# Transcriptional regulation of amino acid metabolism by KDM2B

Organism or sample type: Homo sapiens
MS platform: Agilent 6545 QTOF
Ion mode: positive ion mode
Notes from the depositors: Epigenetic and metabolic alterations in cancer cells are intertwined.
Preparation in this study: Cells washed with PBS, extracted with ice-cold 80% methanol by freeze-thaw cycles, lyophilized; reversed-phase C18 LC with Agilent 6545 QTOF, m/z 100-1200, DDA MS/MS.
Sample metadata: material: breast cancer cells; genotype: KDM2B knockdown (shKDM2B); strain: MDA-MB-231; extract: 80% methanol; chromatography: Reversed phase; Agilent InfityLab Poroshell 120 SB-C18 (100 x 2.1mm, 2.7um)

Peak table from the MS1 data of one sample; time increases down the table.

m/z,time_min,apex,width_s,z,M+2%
422.324,17.18,1.8e5,6,-,-
634.450,17.19,3.7e5,7,-,-
678.477,17.19,3.3e5,5,-,-
158.012,17.19,2.6e5,19,-,-
90.092,17.19,2.5e5,65,-,-
336.310,17.19,2.4e5,9,-,-
153.057,17.19,2.1e5,3,-,-
125.096,17.19,1.6e5,6,-,-
250.086,17.20,8.6e5,4,-,-
362.210,17.20,3.5e5,3,-,-
951.870,17.20,2.8e5,104,-,-
144.138,17.20,1.9e5,85,-,-
550.628,17.20,1.8e5,19,-,-
572.485,17.21,3.2e5,48,-,-
91.039,17.21,2.6e5,3,-,-
722.503,17.21,2.3e5,7,-,-
311.184,17.21,1.8e5,9,-,-
307.201,17.21,1.7e5,23,-,-
516.426,17.21,1.6e5,10,-,-
843.855,17.21,1.6e5,23,-,-
174.988,17.22,2.4e5,32,-,-
288.195,17.22,2.3e5,5,-,-
188.128,17.22,1.9e5,11,-,-
153.005,17.23,2.7e5,4,-,-
399.357,17.23,2.5e5,3,-,-
600.412,17.23,2.5e5,10,1,-
592.495,17.23,2.4e5,19,-,-
529.462,17.23,1.7e5,10,-,-
284.294,17.23,1.7e5,6,-,-
504.319,17.23,1.6e5,3,-,-
129.980,17.25,4.2e5,11,-,-
300.289,17.25,2.8e5,3,-,-
506.382,17.25,2.1e5,23,-,-
197.164,17.25,1.7e5,12,-,-
91.056,17.26,3.8e5,4,-,-
422.290,17.26,2.9e5,4,-,-
186.004,17.26,2.0e5,7,-,-
468.389,17.27,1.0e6,9,-,-
440.428,17.27,1.6e5,16,-,-
367.131,17.28,6.8e5,4,1,-
396.402,17.28,4.7e5,6,-,-
394.351,17.28,1.6e5,6,-,-
459.441,17.28,1.6e5,9,-,-
395.405,17.29,5.9e5,17,-,-
317.287,17.29,3.4e5,3,-,-
582.592,17.29,2.8e5,37,-,-
321.239,17.29,2.3e5,6,-,-
312.362,17.29,1.9e5,3,-,-
269.258,17.30,4.0e5,7,-,-
496.338,17.32,7.1e5,6,1,-
503.148,17.32,4.4e5,4,-,-
274.273,17.33,4.4e5,109,-,-
131.975,17.33,1.8e5,6,-,-
129.102,17.33,1.6e5,39,-,-
644.492,17.34,1.3e6,8,1,-
424.363,17.34,8.3e5,9,-,-
130.963,17.34,3.2e5,8,-,-
284.266,17.34,2.5e5,3,-,-
239.127,17.34,2.0e5,25,-,-
389.234,17.34,1.8e5,5,-,-
160.953,17.34,1.6e5,19,-,-
262.164,17.34,1.5e5,8,-,-
539.540,17.35,7.8e5,35,-,-
272.257,17.35,5.1e5,6,-,-
290.268,17.35,4.4e5,6,-,-
413.266,17.35,3.1e5,7,-,-
931.932,17.35,2.0e5,25,-,-
195.101,17.35,1.8e5,23,-,-
382.387,17.35,1.7e5,8,-,-
405.299,17.35,1.6e5,17,-,-
512.415,17.36,9.3e5,9,-,-
181.049,17.36,9.2e5,8,-,-
732.546,17.36,5.8e5,8,1,-
509.421,17.36,3.0e5,8,-,-
776.570,17.36,2.9e5,7,-,-
500.336,17.36,2.8e5,3,-,-
469.391,17.36,2.7e5,8,-,-
450.357,17.36,2.4e5,35,-,-
398.361,17.36,1.6e5,7,-,-
118.123,17.37,3.7e5,124,-,-
399.345,17.37,2.1e5,8,-,-
312.325,17.37,1.7e5,24,-,-
556.440,17.38,1.0e6,9,1,-
255.231,17.38,8.7e5,5,1,-
237.221,17.38,2.1e5,15,-,-
83.086,17.38,1.8e5,6,-,-
327.288,17.38,1.7e5,10,-,-
292.283,17.40,5.1e5,4,-,-
275.257,17.40,5.0e5,4,-,-
870.697,17.40,3.1e5,9,-,-
820.595,17.40,1.6e5,3,-,-
600.467,17.41,1.2e6,9,1,-
242.247,17.41,9.8e5,3,-,-
426.383,17.41,2.0e5,6,-,-
182.023,17.41,1.5e5,14,-,-
688.518,17.42,8.4e5,8,1,-
381.383,17.42,6.3e5,10,-,-
869.693,17.42,3.2e5,11,-,-
417.337,17.42,2.4e5,6,-,-
353.221,17.42,2.3e5,60,-,-
399.365,17.42,2.1e5,17,-,-
632.389,17.42,1.7e5,17,-,-
312.914,17.42,1.6e5,12,-,-
269.247,17.43,5.1e5,5,-,-
263.236,17.43,3.8e5,4,-,-
169.133,17.43,2.6e5,23,-,-
438.264,17.43,1.9e5,6,-,-
522.436,17.44,7.3e5,20,-,-
281.247,17.44,6.9e5,6,-,-
91.056,17.44,3.4e5,14,-,-
321.240,17.44,2.4e5,8,-,-
604.550,17.44,1.7e5,5,-,-
439.432,17.45,3.4e5,24,-,-
480.307,17.46,4.1e5,4,-,-
473.457,17.46,2.6e5,51,-,-
384.346,17.46,2.5e5,14,-,-
348.336,17.46,2.3e5,34,-,-
639.164,17.46,2.2e5,19,-,-
530.476,17.46,1.8e5,23,-,-
811.791,17.46,1.8e5,12,-,-
423.402,17.46,1.7e5,9,-,-
283.262,17.48,1.2e6,6,-,-
952.868,17.48,4.9e5,68,-,-
424.363,17.48,4.9e5,4,-,-
286.273,17.48,3.6e5,5,-,-
520.355,17.48,2.2e5,10,-,-
944.870,17.48,1.9e5,4,-,-
346.294,17.48,1.7e5,19,-,-
89.116,17.49,5.9e5,192,-,-
160.953,17.49,1.9e5,17,-,-
587.399,17.49,1.9e5,22,-,-
197.164,17.50,1.6e5,11,-,-
388.342,17.51,6.4e5,7,-,-
414.299,17.51,4.4e5,4,-,-
416.372,17.51,3.1e5,9,-,-
554.175,17.51,3.1e5,7,1,-
325.309,17.51,2.7e5,15,-,-
85.100,17.51,2.1e5,30,-,-
387.365,17.52,9.1e5,67,-,-
389.267,17.52,2.5e5,3,-,-
342.336,17.52,2.3e5,4,-,-
426.384,17.52,1.6e5,5,-,-
448.348,17.53,6.0e5,62,-,-
415.413,17.53,3.4e5,10,-,-
572.486,17.53,2.7e5,11,-,-
280.263,17.55,5.4e5,3,-,-
357.310,17.55,3.5e5,3,-,-
841.845,17.55,2.8e5,10,-,-
243.195,17.55,2.6e5,6,-,-
704.707,17.55,2.0e5,10,-,-
402.382,17.55,1.9e5,3,-,-
125.096,17.55,1.8e5,15,-,-
465.375,17.56,1.1e6,48,-,-
386.362,17.56,9.7e5,8,-,-
441.297,17.56,9.0e5,22,-,-
493.406,17.56,3.3e5,15,-,-
185.164,17.56,2.8e5,148,-,-
423.430,17.56,1.7e5,6,-,-
906.572,17.57,3.4e5,4,1,-
227.211,17.57,2.7e5,73,-,-
483.458,17.57,2.0e5,27,-,-
745.709,17.57,1.9e5,17,-,-
213.195,17.57,1.7e5,10,-,-
405.299,17.58,1.6e5,8,-,-
472.453,17.59,5.7e5,42,-,-
458.437,17.59,4.3e5,66,-,-
174.988,17.59,2.8e5,8,-,-
403.248,17.59,1.7e5,7,-,-
534.435,17.60,1.0e6,21,1,-
492.404,17.60,9.2e5,14,-,-
86.097,17.60,8.8e5,4,-,-
360.361,17.60,3.6e5,40,-,-
91.039,17.60,2.4e5,10,-,-
400.397,17.60,2.1e5,24,-,-
232.190,17.60,1.8e5,30,-,-
839.840,17.61,7.8e5,16,-,-
828.830,17.61,5.6e5,52,-,-
530.324,17.61,2.1e5,3,-,-
557.472,17.61,2.0e5,19,-,-
278.159,17.61,1.6e5,35,-,-
314.268,17.63,4.4e5,4,-,-
519.459,17.63,4.0e5,43,-,-
440.427,17.63,2.6e5,13,-,-
334.294,17.63,2.5e5,8,-,-
688.559,17.63,1.8e5,10,-,-
299.258,17.64,1.2e6,4,-,-
255.231,17.64,3.9e5,6,-,-
275.164,17.64,2.7e5,15,-,-
480.306,17.64,2.3e5,3,-,-
83.061,17.64,2.1e5,10,-,-
321.240,17.64,1.6e5,4,-,-
181.049,17.65,4.7e5,7,-,-
272.257,17.65,3.6e5,5,-,-
377.325,17.65,2.0e5,9,-,-
153.057,17.66,3.4e5,26,-,-
97.065,17.66,3.2e5,21,-,-
442.300,17.66,2.9e5,15,-,-
131.961,17.66,2.8e5,15,-,-
394.351,17.67,1.1e6,11,-,-
251.046,17.67,3.4e5,12,-,-
237.221,17.67,2.2e5,6,-,-
116.143,17.68,1.1e6,217,-,-
327.299,17.68,4.8e5,4,-,-
330.325,17.68,2.0e5,10,-,-
347.187,17.68,1.9e5,3,-,-
422.324,17.68,1.7e5,25,-,-
738.624,17.68,1.6e5,10,-,-
210.006,17.68,1.6e5,59,-,-
368.425,17.69,8.6e5,5,1,-
522.436,17.69,8.3e5,10,-,-
547.478,17.69,7.0e5,63,-,-
483.407,17.69,5.9e5,10,-,-
680.432,17.69,3.2e5,21,-,-
519.424,17.69,2.5e5,4,-,-
139.042,17.69,2.4e5,21,-,-
293.174,17.69,2.1e5,15,-,-
112.112,17.69,1.7e5,8,-,-
306.299,17.69,1.6e5,12,-,-
689.574,17.69,1.6e5,8,-,-
509.505,17.71,9.5e5,15,1,-
242.211,17.71,5.4e5,53,-,-
127.072,17.71,4.6e5,131,-,-
130.987,17.71,3.8e5,34,-,-
354.408,17.71,3.0e5,4,-,-
349.180,17.71,2.8e5,8,-,-
529.467,17.71,2.7e5,23,-,-
601.415,17.71,2.3e5,19,-,-
384.310,17.71,1.6e5,6,-,-
129.979,17.72,4.5e5,39,-,-
174.988,17.72,2.3e5,17,-,-
97.731,17.72,1.8e5,17,-,-
452.426,17.73,8.7e5,54,1,-
300.289,17.73,7.4e5,4,1,-
344.225,17.73,7.1e5,13,-,-
555.441,17.73,3.2e5,19,-,-
194.117,17.73,2.4e5,35,-,-
678.540,17.73,2.3e5,32,-,-
674.563,17.73,2.3e5,17,-,-
574.536,17.73,2.1e5,6,-,-
270.278,17.73,1.7e5,4,-,-
167.106,17.73,1.6e5,7,-,-
734.753,17.74,8.0e5,8,1,25
809.819,17.74,7.2e5,47,-,-
350.326,17.74,5.8e5,11,1,-
681.550,17.74,3.6e5,38,-,-
211.180,17.74,2.9e5,112,-,-
269.258,17.74,2.8e5,17,-,-
423.402,17.74,2.0e5,14,-,-
124.047,17.74,1.9e5,74,-,-
85.100,17.74,1.8e5,12,-,-
914.820,17.74,1.7e5,7,1,84
485.455,17.74,1.6e5,3,-,-
702.534,17.75,1.0e6,9,1,-
730.725,17.75,8.6e5,6,1,-
367.336,17.75,6.2e5,6,-,-
361.312,17.75,4.0e5,16,-,-
592.495,17.75,2.3e5,34,-,-
746.560,17.76,4.7e5,9,1,-
229.055,17.76,1.9e5,28,-,-
249.221,17.76,1.9e5,9,-,-
199.010,17.77,7.3e5,154,-,-
445.425,17.77,6.9e5,91,-,-
391.202,17.77,6.7e5,3,-,-
208.011,17.77,3.2e5,81,-,-
353.221,17.77,3.1e5,23,-,-
397.405,17.77,1.7e5,7,-,-
136.989,17.79,5.6e5,6,-,-
381.373,17.79,3.6e5,56,-,-
280.209,17.79,2.2e5,13,-,-
200.164,17.80,1.0e6,5,1,-
550.381,17.80,9.9e5,6,-,-
547.482,17.80,5.9e5,6,-,-
158.012,17.80,3.1e5,30,-,-
530.476,17.80,2.9e5,12,-,-
604.550,17.80,2.7e5,10,-,-
834.612,17.80,2.0e5,7,-,-
499.274,17.80,1.8e5,4,-,-
265.252,17.80,1.6e5,10,-,-
311.184,17.80,1.6e5,19,-,-
509.319,17.81,9.4e5,6,1,-
251.236,17.81,3.3e5,6,-,-
536.365,17.81,1.8e5,4,-,-
433.442,17.81,1.8e5,6,-,-
840.845,17.82,4.2e5,54,-,-
568.474,17.82,3.6e5,32,1,-
929.837,17.82,3.5e5,8,-,-
346.295,17.82,2.8e5,8,-,-
578.412,17.82,2.8e5,6,-,-
519.424,17.82,2.6e5,6,-,-
139.042,17.82,2.4e5,8,-,-
468.352,17.82,2.2e5,14,-,-
425.380,17.83,7.4e5,83,-,-
395.405,17.83,7.0e5,20,-,-
602.535,17.83,2.3e5,53,-,-
169.086,17.83,2.2e5,8,-,-
499.470,17.83,1.8e5,3,-,-
157.133,17.84,5.0e5,320,-,-
398.877,17.84,1.6e5,7,-,-
311.169,17.86,2.0e5,6,-,-
485.476,17.86,1.8e5,4,-,-
650.661,17.87,8.6e5,4,-,-
651.664,17.87,6.6e5,3,-,-
309.289,17.87,6.0e5,14,-,-
391.284,17.87,5.0e5,24,-,-
373.365,17.87,4.9e5,8,-,-
136.112,17.87,4.4e5,54,-,-
459.459,17.87,2.4e5,23,-,-
375.329,17.87,1.7e5,6,-,-
232.190,17.87,1.7e5,4,-,-
606.475,17.88,1.2e6,59,-,-
454.442,17.88,9.7e5,61,-,-
810.788,17.88,4.4e5,26,-,-
750.750,17.88,3.6e5,3,-,-
529.462,17.88,2.8e5,6,-,-
201.006,17.88,2.8e5,14,-,-
195.101,17.88,1.9e5,8,-,-
314.276,17.88,1.8e5,5,-,-
488.393,17.88,1.6e5,6,-,-
853.857,17.88,1.6e5,8,-,-
380.369,17.89,9.9e5,79,-,-
329.322,17.89,8.4e5,97,-,-
324.307,17.89,7.7e5,88,-,-
367.336,17.89,7.4e5,6,1,-
331.248,17.89,6.8e5,41,-,-
532.463,17.89,6.5e5,30,-,-
93.037,17.89,5.0e5,80,-,-
109.032,17.89,4.8e5,110,-,-
317.303,17.89,4.3e5,56,-,-
842.850,17.89,2.8e5,13,1,-
153.005,17.89,2.6e5,5,-,-
626.464,17.89,2.0e5,44,-,-
312.325,17.89,1.9e5,10,-,-
943.868,17.89,1.8e5,8,-,-
916.829,17.89,1.7e5,28,-,-
690.575,17.89,1.6e5,4,-,-
585.508,17.90,1.4e6,65,-,-
554.447,17.90,8.5e5,57,-,-
299.257,17.90,6.7e5,5,-,-
523.438,17.90,4.4e5,27,-,-
483.458,17.90,2.6e5,19,-,-
474.309,17.90,1.9e5,6,-,-
994.812,17.90,1.6e5,4,-,-
354.336,17.91,5.6e5,7,-,-
469.460,17.91,3.1e5,37,-,-
937.858,17.91,2.1e5,6,-,-
796.774,17.91,1.9e5,18,-,-
437.223,17.92,2.7e5,8,-,-
349.258,17.92,2.5e5,13,-,-
528.467,17.94,1.2e6,66,-,-
439.432,17.94,5.0e5,30,-,-
258.278,17.94,4.9e5,110,-,-
645.511,17.94,3.9e5,30,-,-
450.357,17.94,2.5e5,24,-,-
355.338,17.94,2.5e5,10,-,-
485.456,17.94,2.1e5,14,-,-
556.442,17.94,1.9e5,20,-,-
565.504,17.94,1.8e5,11,-,-
333.333,17.94,1.7e5,19,-,-
423.402,17.95,2.0e5,23,-,-
707.604,17.96,6.7e5,52,-,-
631.384,17.96,4.9e5,38,1,-
811.792,17.96,3.2e5,25,-,-
353.340,17.96,2.9e5,3,-,-
370.367,17.96,2.2e5,8,-,-
388.367,17.96,2.1e5,23,-,-
442.301,17.96,1.9e5,10,-,-
150.015,17.96,1.7e5,6,-,-
443.444,17.97,8.1e5,50,-,-
216.159,17.97,6.3e5,5,-,-
752.692,17.97,5.1e5,4,1,-
564.502,17.97,5.0e5,39,-,-
982.796,17.97,3.8e5,17,-,-
403.353,17.97,3.5e5,5,-,-
914.818,17.97,2.5e5,30,-,-
557.472,17.97,2.3e5,14,-,-
107.052,17.98,1.0e6,91,-,-
477.414,17.98,6.5e5,43,-,-
928.833,17.98,4.0e5,45,-,-
529.468,17.98,2.8e5,17,-,-
406.303,17.98,1.8e5,10,-,-
287.236,17.98,1.6e5,13,-,-
363.273,17.99,1.3e6,63,-,-
421.322,17.99,7.0e5,15,-,-
401.380,17.99,6.3e5,49,-,-
432.450,17.99,6.2e5,79,-,-
471.478,17.99,5.4e5,39,-,-
812.794,17.99,5.2e5,3,-,-
730.449,17.99,5.0e5,4,-,-
383.351,17.99,4.3e5,7,-,-
91.056,17.99,3.4e5,23,-,-
572.530,17.99,3.3e5,57,-,-
519.459,17.99,3.2e5,17,-,-
111.080,17.99,2.2e5,15,-,-
573.507,17.99,1.9e5,41,-,-
365.341,17.99,1.9e5,8,-,-
397.367,17.99,1.8e5,8,-,-
478.389,18.00,1.1e6,38,-,-
508.420,18.00,9.6e5,48,-,-
576.518,18.00,7.8e5,68,-,-
468.458,18.00,7.1e5,31,-,-
